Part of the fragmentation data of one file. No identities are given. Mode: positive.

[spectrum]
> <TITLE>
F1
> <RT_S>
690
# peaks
187.40 (33)  228.10 (33)  229.30 (33)  235.30 (33)
245.90 (78)  246.18 (44)  246.40 (100)  247.00 (33)
252.00 (33)  314.80 (33)

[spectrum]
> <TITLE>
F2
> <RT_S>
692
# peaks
186.50 (11)  190.40 (16)  201.50 (21)  208.00 (16)
213.60 (16)  221.40 (16)  245.86 (16)  246.15 (100)
269.00 (16)  316.50 (16)

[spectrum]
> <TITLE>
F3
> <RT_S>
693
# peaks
189.37 (40)  190.20 (40)  190.40 (40)  202.15 (40)
208.60 (60)  213.30 (60)  228.30 (60)  245.83 (80)
246.03 (100)  335.00 (60)

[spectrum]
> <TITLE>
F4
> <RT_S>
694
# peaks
202.40 (100)  219.00 (75)  219.50 (75)  246.00 (100)
246.34 (75)  250.80 (75)  288.40 (75)  354.20 (75)
385.20 (75)  391.20 (100)

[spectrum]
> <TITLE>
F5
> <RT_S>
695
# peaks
196.10 (40)  200.40 (40)  202.13 (40)  204.30 (40)
208.40 (60)  211.00 (60)  225.00 (60)  231.20 (60)
246.14 (100)  246.50 (60)

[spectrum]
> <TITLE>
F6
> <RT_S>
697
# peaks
190.13 (67)  197.20 (67)  208.20 (100)  214.10 (67)
220.10 (67)  221.00 (67)  223.80 (67)  227.10 (100)
247.20 (67)  252.10 (100)

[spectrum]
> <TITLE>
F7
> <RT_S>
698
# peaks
187.33 (67)  189.10 (67)  194.90 (67)  202.40 (67)
216.50 (67)  219.10 (67)  226.90 (100)  231.20 (67)
234.50 (67)  311.60 (100)

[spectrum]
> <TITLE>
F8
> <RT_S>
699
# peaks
186.40 (40)  187.10 (40)  189.90 (40)  219.10 (60)
235.60 (100)  243.00 (60)  252.16 (100)  302.20 (60)
311.50 (60)  322.20 (60)

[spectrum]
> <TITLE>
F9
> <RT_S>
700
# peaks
186.20 (33)  188.30 (50)  202.90 (50)  204.10 (33)
204.90 (33)  207.80 (33)  208.20 (100)  216.80 (33)
229.00 (33)  253.30 (50)

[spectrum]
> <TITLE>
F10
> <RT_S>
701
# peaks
188.00 (100)  189.43 (67)  190.40 (67)  195.40 (67)
201.50 (67)  201.87 (67)  207.83 (67)  208.10 (67)
211.06 (100)  282.40 (100)

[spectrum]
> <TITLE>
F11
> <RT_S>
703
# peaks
186.10 (67)  201.20 (67)  207.70 (67)  208.20 (67)
211.03 (67)  212.30 (67)  213.10 (67)  213.50 (100)
217.10 (100)  399.40 (100)

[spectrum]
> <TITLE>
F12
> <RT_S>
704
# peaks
186.40 (50)  202.30 (50)  202.90 (100)  207.94 (100)
218.80 (100)  233.10 (75)  235.40 (75)  243.90 (100)
297.50 (75)  360.50 (75)

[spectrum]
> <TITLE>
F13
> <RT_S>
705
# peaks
189.50 (44)  204.00 (33)  208.30 (100)  228.00 (44)
252.10 (33)  255.11 (33)  257.30 (33)  342.30 (33)
348.00 (33)  356.50 (44)

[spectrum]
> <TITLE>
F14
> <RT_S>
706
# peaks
186.20 (50)  189.80 (50)  202.60 (100)  208.30 (100)
214.00 (50)  217.90 (50)  225.20 (50)  245.90 (75)
281.30 (75)  399.10 (100)

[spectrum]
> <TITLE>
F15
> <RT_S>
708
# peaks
197.70 (33)  201.50 (33)  203.00 (33)  205.20 (33)
207.80 (100)  208.27 (67)  211.10 (50)  224.90 (50)
227.80 (50)  249.30 (67)

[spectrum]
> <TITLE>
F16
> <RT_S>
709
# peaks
194.60 (67)  195.90 (67)  197.40 (67)  202.70 (67)
208.15 (67)  211.10 (67)  213.00 (100)  217.00 (67)
240.10 (67)  255.00 (67)

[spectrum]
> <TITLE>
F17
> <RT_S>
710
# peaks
186.50 (67)  190.60 (67)  193.20 (67)  202.30 (100)
208.10 (100)  228.01 (100)  244.30 (100)  293.50 (100)
343.60 (100)  384.30 (100)

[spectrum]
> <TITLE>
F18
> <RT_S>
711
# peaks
190.40 (100)  199.40 (50)  208.00 (100)  215.00 (100)
224.90 (100)  251.10 (75)  266.10 (75)  280.46 (75)
372.80 (75)  419.10 (75)

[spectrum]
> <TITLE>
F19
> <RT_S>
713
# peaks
205.20 (67)  207.70 (100)  207.87 (67)  208.14 (100)
208.37 (67)  211.20 (100)  225.20 (67)  226.90 (67)
262.30 (100)  358.30 (100)

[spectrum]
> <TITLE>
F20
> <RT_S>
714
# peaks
186.10 (100)  188.23 (50)  196.30 (100)  198.20 (50)
201.10 (50)  208.30 (75)  261.20 (75)  283.00 (75)
325.60 (75)  357.00 (75)

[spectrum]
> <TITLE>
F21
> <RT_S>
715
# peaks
187.40 (50)  188.70 (100)  197.40 (50)  204.20 (75)
211.00 (75)  218.00 (75)  219.20 (75)  228.34 (75)
255.04 (75)  399.30 (75)

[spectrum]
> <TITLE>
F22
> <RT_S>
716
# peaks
185.10 (50)  186.43 (50)  187.33 (50)  193.10 (50)
202.70 (50)  208.03 (100)  211.03 (50)  239.00 (75)
342.30 (75)  419.40 (75)

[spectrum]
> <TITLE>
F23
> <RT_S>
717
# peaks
185.10 (60)  186.90 (80)  202.24 (60)  202.50 (60)
208.30 (100)  221.00 (40)  225.20 (40)  230.10 (60)
407.00 (80)  416.80 (60)

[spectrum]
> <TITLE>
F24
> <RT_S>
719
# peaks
191.00 (50)  196.50 (50)  208.15 (50)  211.10 (50)
212.50 (75)  228.40 (100)  242.70 (50)  247.20 (75)
254.10 (75)  302.20 (75)

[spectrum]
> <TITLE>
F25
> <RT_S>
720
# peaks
188.15 (40)  192.20 (40)  210.60 (40)  211.15 (40)
211.40 (40)  218.10 (40)  226.10 (40)  228.40 (100)
254.99 (60)  356.60 (60)

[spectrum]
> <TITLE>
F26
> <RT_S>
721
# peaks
185.10 (60)  187.07 (40)  194.40 (40)  195.20 (60)
207.90 (80)  210.90 (60)  227.20 (60)  252.50 (60)
255.10 (80)  263.30 (100)

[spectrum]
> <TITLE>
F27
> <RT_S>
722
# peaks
186.50 (100)  191.20 (67)  202.20 (67)  204.10 (67)
208.00 (100)  208.30 (100)  208.70 (67)  209.70 (67)
211.43 (67)  263.36 (100)

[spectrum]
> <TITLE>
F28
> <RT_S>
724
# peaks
185.00 (33)  190.90 (33)  194.40 (33)  195.50 (33)
197.90 (33)  208.10 (100)  229.30 (83)  230.50 (50)
255.50 (50)  399.10 (50)

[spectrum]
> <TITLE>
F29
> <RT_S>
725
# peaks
197.60 (75)  202.10 (50)  204.60 (50)  207.70 (50)
207.90 (50)  210.60 (75)  214.40 (50)  236.20 (75)
238.80 (75)  427.70 (100)

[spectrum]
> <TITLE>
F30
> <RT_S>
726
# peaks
190.30 (40)  207.80 (80)  208.00 (80)  208.30 (100)
220.10 (60)  225.40 (60)  245.30 (60)  271.90 (60)
297.50 (60)  420.30 (60)

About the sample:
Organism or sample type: Homo sapiens
Mass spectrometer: ABI Sciex 5500 QTrap
Method: HILIC, ZIC-HILIC, triple-quadrupole precursor ion scan m/z 85
Dose: 500 nM
Time: 24 h
Strain: BT-474
Medium: RPMI-1640 with 10% dialyzed FBS
Material: breast cancer cells
Treatment: TVB-2640
Project: Relative concentrations of acylcarnitines in BT-474 cells treated with FASN inhibitors TVB-2640 and TVB-3166
Accession: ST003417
